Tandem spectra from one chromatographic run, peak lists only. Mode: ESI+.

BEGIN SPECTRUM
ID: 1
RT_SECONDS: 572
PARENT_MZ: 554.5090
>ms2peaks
87.045 / 4.7
95.085 / 3.5
125.135 / 3.2
163.154 / 3.6
236.236 / 3.7
237.221 / 3.3
252.268 / 20.0
253.268 / 4.5
264.269 / 96.9
265.271 / 23.0
282.281 / 10.9
283.281 / 7.8
312.252 / 3.7
506.496 / 6.6
507.494 / 3.7
518.502 / 22.0
519.496 / 12.5
536.506 / 100.0
537.509 / 34.7
538.515 / 7.8
539.543 / 3.0
551.502 / 4.2
END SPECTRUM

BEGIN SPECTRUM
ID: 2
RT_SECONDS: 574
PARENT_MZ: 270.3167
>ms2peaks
83.086 / 7.6
91.056 / 6.2
109.077 / 8.5
135.085 / 4.1
191.080 / 6.9
201.008 / 4.4
218.861 / 4.8
251.187 / 3.7
253.120 / 4.4
257.003 / 7.8
270.314 / 100.0
END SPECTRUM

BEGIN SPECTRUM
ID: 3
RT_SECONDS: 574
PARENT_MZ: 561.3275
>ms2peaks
98.981 / 5.3
124.091 / 26.3
175.130 / 6.6
262.162 / 6.8
282.279 / 10.7
297.720 / 8.3
310.311 / 12.9
318.286 / 6.8
325.261 / 5.7
327.347 / 5.7
371.246 / 5.0
384.374 / 9.4
427.232 / 5.5
515.288 / 6.6
515.333 / 10.1
518.993 / 5.3
544.518 / 6.1
558.374 / 5.9
559.376 / 80.5
559.485 / 6.6
559.517 / 5.0
561.325 / 100.0
END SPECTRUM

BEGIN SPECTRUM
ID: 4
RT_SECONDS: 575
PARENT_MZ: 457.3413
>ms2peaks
339.144 / 10.7
411.275 / 6.2
457.338 / 100.0
END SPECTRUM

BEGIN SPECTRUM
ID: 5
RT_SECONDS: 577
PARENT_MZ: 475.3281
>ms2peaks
97.027 / 3.3
98.985 / 100.0
116.994 / 3.6
133.085 / 3.4
159.068 / 3.3
201.077 / 3.6
223.117 / 4.7
224.201 / 3.7
239.239 / 3.9
257.247 / 3.3
267.173 / 15.6
273.118 / 4.9
285.062 / 3.6
313.273 / 3.7
337.270 / 4.4
363.164 / 3.1
433.995 / 4.2
435.361 / 12.4
436.359 / 7.2
458.317 / 3.6
472.330 / 8.5
473.282 / 17.9
END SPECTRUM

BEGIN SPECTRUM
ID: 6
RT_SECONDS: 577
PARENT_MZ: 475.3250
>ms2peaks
80.975 / 8.9
91.041 / 8.4
95.088 / 6.9
97.030 / 6.9
98.983 / 100.0
113.137 / 8.9
123.118 / 7.2
135.112 / 7.5
140.012 / 8.4
185.085 / 11.5
268.171 / 6.6
268.261 / 8.4
284.272 / 8.1
313.278 / 38.0
317.284 / 6.1
319.120 / 6.9
357.244 / 7.2
435.373 / 8.1
459.276 / 13.0
472.336 / 13.8
473.313 / 28.8
475.321 / 8.6
END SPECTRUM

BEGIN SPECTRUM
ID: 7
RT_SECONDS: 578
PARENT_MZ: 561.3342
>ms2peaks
117.090 / 6.5
125.091 / 8.7
129.851 / 8.7
167.071 / 6.8
175.086 / 13.0
215.178 / 6.5
282.280 / 23.0
283.272 / 8.1
291.206 / 7.1
310.310 / 14.9
352.147 / 7.5
369.369 / 9.0
407.730 / 9.3
448.056 / 9.6
457.278 / 9.0
473.276 / 12.1
542.328 / 6.8
544.490 / 7.1
559.292 / 7.8
559.379 / 98.8
559.513 / 19.9
561.328 / 100.0
END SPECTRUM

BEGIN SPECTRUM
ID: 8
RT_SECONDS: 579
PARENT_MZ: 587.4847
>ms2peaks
99.079 / 7.2
131.111 / 10.4
171.136 / 13.6
199.175 / 10.1
207.122 / 8.3
227.199 / 100.0
228.211 / 19.5
243.935 / 6.4
255.232 / 70.9
280.194 / 6.4
284.269 / 6.7
284.295 / 7.2
312.299 / 6.9
319.063 / 7.5
345.272 / 6.4
347.266 / 9.3
371.234 / 6.9
391.230 / 7.7
558.009 / 8.0
583.565 / 7.2
584.408 / 7.5
584.466 / 10.9
END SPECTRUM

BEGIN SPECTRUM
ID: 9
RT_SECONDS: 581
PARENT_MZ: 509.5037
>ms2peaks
88.046 / 2.9
89.061 / 3.1
103.016 / 3.2
125.134 / 3.1
163.120 / 3.8
226.216 / 7.3
243.245 / 8.0
253.267 / 8.0
254.252 / 34.6
255.248 / 8.2
256.254 / 4.7
271.276 / 14.4
272.279 / 3.9
281.297 / 13.8
282.282 / 45.7
283.284 / 15.3
299.306 / 6.5
310.308 / 9.2
311.323 / 3.8
465.375 / 3.4
507.328 / 5.9
509.508 / 100.0
END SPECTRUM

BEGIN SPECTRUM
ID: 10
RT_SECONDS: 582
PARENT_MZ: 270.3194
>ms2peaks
127.921 / 62.9
133.100 / 48.6
242.261 / 100.0
END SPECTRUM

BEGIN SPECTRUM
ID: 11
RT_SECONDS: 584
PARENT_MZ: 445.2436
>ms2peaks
104.992 / 6.5
105.934 / 5.1
117.091 / 7.6
139.073 / 6.0
219.135 / 7.9
243.212 / 7.6
263.194 / 5.7
296.040 / 8.4
311.187 / 5.4
350.239 / 7.3
398.836 / 8.9
399.236 / 43.4
401.249 / 8.1
427.395 / 5.7
443.122 / 9.5
443.301 / 29.8
443.336 / 43.1
445.240 / 100.0
END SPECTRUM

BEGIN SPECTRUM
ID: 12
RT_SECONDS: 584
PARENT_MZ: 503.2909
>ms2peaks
171.116 / 42.4
252.095 / 34.9
300.083 / 30.3
311.299 / 24.2
377.296 / 34.9
385.258 / 28.8
399.245 / 39.4
400.239 / 31.8
411.280 / 33.3
448.833 / 25.8
457.275 / 42.4
458.282 / 54.6
500.995 / 33.3
501.267 / 56.1
501.351 / 100.0
501.410 / 36.4
END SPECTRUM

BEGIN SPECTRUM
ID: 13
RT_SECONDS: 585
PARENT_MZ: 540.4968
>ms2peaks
87.043 / 11.1
99.082 / 7.5
133.966 / 8.1
137.132 / 8.4
279.166 / 10.5
282.280 / 45.0
283.259 / 12.0
283.287 / 22.8
284.258 / 100.0
285.208 / 7.5
285.262 / 43.8
286.259 / 12.0
299.311 / 17.4
302.268 / 22.2
312.280 / 8.1
461.828 / 8.7
481.263 / 8.4
519.423 / 9.3
537.228 / 12.3
537.530 / 39.3
538.544 / 10.8
540.499 / 24.0
END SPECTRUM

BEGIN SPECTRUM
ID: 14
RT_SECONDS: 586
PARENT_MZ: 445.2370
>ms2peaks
117.089 / 12.5
123.047 / 8.5
152.070 / 5.9
228.205 / 5.2
387.194 / 5.6
399.229 / 19.3
400.240 / 11.5
427.361 / 6.6
443.306 / 42.6
443.333 / 58.1
443.399 / 9.5
445.239 / 100.0
END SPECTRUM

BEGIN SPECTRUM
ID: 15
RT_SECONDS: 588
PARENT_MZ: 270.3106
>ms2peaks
85.104 / 26.3
95.049 / 11.4
227.255 / 6.9
270.313 / 100.0
END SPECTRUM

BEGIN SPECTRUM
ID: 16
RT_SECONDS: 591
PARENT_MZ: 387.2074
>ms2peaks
174.998 / 59.6
225.089 / 55.7
283.166 / 63.4
341.192 / 100.0
371.210 / 34.6
385.253 / 75.0
385.277 / 96.1
END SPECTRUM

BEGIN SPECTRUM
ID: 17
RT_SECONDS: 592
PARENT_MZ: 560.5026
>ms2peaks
87.043 / 3.7
112.054 / 3.9
128.073 / 3.5
137.114 / 2.9
183.062 / 3.6
184.075 / 2.9
186.082 / 3.7
214.913 / 2.9
233.179 / 2.9
281.298 / 5.1
312.360 / 4.4
372.177 / 4.4
399.283 / 5.1
445.275 / 2.9
457.170 / 5.2
493.036 / 3.5
495.126 / 3.2
515.315 / 8.6
521.244 / 3.5
547.063 / 4.0
558.533 / 7.3
560.501 / 100.0
END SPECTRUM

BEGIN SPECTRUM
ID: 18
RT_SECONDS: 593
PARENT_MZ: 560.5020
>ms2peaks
83.088 / 3.2
140.046 / 2.1
167.073 / 2.1
170.102 / 3.1
183.061 / 1.9
282.281 / 4.9
297.237 / 2.4
358.201 / 1.7
390.998 / 1.4
457.275 / 3.0
462.039 / 1.6
515.316 / 6.5
515.373 / 3.1
554.211 / 1.5
557.192 / 1.6
557.372 / 7.6
558.258 / 1.8
558.346 / 2.5
558.441 / 1.6
558.947 / 3.4
560.501 / 100.0
END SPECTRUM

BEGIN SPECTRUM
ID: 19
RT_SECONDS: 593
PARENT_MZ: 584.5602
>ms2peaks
185.061 / 9.3
233.232 / 9.9
264.268 / 10.5
268.299 / 9.3
280.298 / 17.1
298.311 / 23.1
299.309 / 23.7
389.197 / 9.6
520.505 / 11.1
530.526 / 10.2
548.555 / 9.0
558.026 / 11.1
559.377 / 11.7
566.546 / 55.9
567.552 / 22.2
568.367 / 9.9
581.513 / 9.9
582.330 / 16.5
582.367 / 21.0
582.505 / 12.3
582.863 / 25.2
584.568 / 100.0
END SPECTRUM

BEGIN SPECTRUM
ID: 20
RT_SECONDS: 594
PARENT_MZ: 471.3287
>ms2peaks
115.966 / 8.4
119.021 / 7.0
253.134 / 6.5
303.138 / 6.7
322.348 / 4.8
401.185 / 4.5
419.180 / 6.5
423.364 / 4.5
427.267 / 7.0
454.440 / 6.7
468.258 / 9.3
468.357 / 8.7
468.543 / 5.1
469.307 / 6.5
469.375 / 5.9
469.416 / 4.8
469.543 / 8.4
471.325 / 100.0
END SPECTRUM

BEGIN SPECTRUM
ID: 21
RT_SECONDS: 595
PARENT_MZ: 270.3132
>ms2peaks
85.103 / 10.5
120.058 / 4.3
123.092 / 4.5
137.042 / 4.5
227.258 / 5.1
230.136 / 6.0
270.314 / 100.0
END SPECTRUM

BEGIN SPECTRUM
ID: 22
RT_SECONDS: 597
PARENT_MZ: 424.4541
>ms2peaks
113.131 / 3.6
161.080 / 3.6
172.177 / 4.1
186.224 / 2.6
187.177 / 2.7
195.118 / 7.3
200.204 / 3.1
201.213 / 4.0
228.231 / 5.0
229.212 / 3.6
256.260 / 4.3
257.267 / 3.6
305.255 / 6.1
333.069 / 2.7
407.127 / 3.1
407.322 / 2.8
422.349 / 2.2
424.451 / 100.0
END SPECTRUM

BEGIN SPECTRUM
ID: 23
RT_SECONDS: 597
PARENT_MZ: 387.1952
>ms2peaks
187.112 / 4.8
216.917 / 5.5
341.193 / 8.7
342.187 / 5.2
342.307 / 5.5
363.815 / 4.6
368.257 / 4.6
371.228 / 3.5
385.216 / 4.1
385.260 / 36.7
385.296 / 16.4
387.197 / 100.0
END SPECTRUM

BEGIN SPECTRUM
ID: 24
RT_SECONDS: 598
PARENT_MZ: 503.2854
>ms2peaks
130.156 / 3.7
304.196 / 3.9
332.394 / 3.7
339.281 / 5.4
381.186 / 3.7
382.198 / 3.5
386.274 / 3.9
399.106 / 2.9
399.198 / 3.0
399.239 / 3.5
437.196 / 4.0
437.243 / 3.4
438.957 / 3.7
457.269 / 3.2
459.284 / 3.4
476.290 / 2.7
501.256 / 3.9
501.338 / 14.0
501.373 / 12.5
501.526 / 3.4
503.280 / 100.0
END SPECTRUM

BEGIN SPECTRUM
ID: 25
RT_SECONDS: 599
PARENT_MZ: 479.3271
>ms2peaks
80.975 / 5.7
98.984 / 77.7
109.102 / 9.8
116.993 / 9.2
177.107 / 7.1
228.271 / 8.3
301.132 / 6.5
311.136 / 19.9
339.301 / 6.5
353.261 / 8.9
361.195 / 5.4
411.196 / 7.1
411.228 / 7.1
435.366 / 20.8
437.919 / 8.9
465.346 / 6.5
476.261 / 5.7
477.319 / 6.2
477.407 / 5.1
479.325 / 100.0
END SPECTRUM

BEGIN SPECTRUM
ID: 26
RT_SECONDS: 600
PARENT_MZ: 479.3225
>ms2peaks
98.983 / 40.5
100.986 / 7.0
116.993 / 8.5
124.937 / 6.0
156.081 / 11.4
157.128 / 9.2
244.220 / 5.7
251.054 / 7.3
252.052 / 7.0
267.164 / 7.6
285.112 / 6.0
311.132 / 11.1
314.219 / 6.0
357.023 / 7.9
424.082 / 12.0
436.336 / 8.2
462.412 / 7.3
465.236 / 6.0
476.268 / 12.3
477.228 / 6.0
477.389 / 7.3
479.323 / 100.0
END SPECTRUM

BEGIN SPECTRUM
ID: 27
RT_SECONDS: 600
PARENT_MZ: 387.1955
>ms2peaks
80.948 / 14.3
209.012 / 19.8
300.172 / 19.1
325.330 / 20.6
341.143 / 20.6
341.190 / 40.5
385.255 / 100.0
END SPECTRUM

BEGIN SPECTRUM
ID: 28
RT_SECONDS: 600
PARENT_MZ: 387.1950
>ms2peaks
102.077 / 6.7
144.980 / 5.5
177.112 / 3.8
231.252 / 5.9
339.350 / 6.1
341.194 / 8.2
342.199 / 3.1
361.283 / 5.3
364.929 / 5.3
385.258 / 26.7
385.351 / 8.0
387.197 / 100.0
END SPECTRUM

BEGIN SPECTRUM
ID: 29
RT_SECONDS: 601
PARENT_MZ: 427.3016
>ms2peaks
90.975 / 6.3
123.115 / 3.7
165.093 / 14.5
191.091 / 5.6
204.142 / 5.4
241.094 / 5.1
257.115 / 7.0
393.333 / 5.4
425.318 / 8.9
425.797 / 4.4
427.302 / 100.0
END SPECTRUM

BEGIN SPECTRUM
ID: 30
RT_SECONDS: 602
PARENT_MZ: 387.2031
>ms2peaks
100.077 / 6.4
283.158 / 6.6
300.272 / 4.0
339.346 / 6.8
341.194 / 23.3
342.210 / 4.4
385.256 / 35.4
387.200 / 100.0
END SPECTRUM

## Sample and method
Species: Homo sapiens
MS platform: maXis
Study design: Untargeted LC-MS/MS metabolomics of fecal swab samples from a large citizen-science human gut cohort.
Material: feces
Clinical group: healthy
Extract: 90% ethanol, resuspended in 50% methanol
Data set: AmericanGut3K dataset
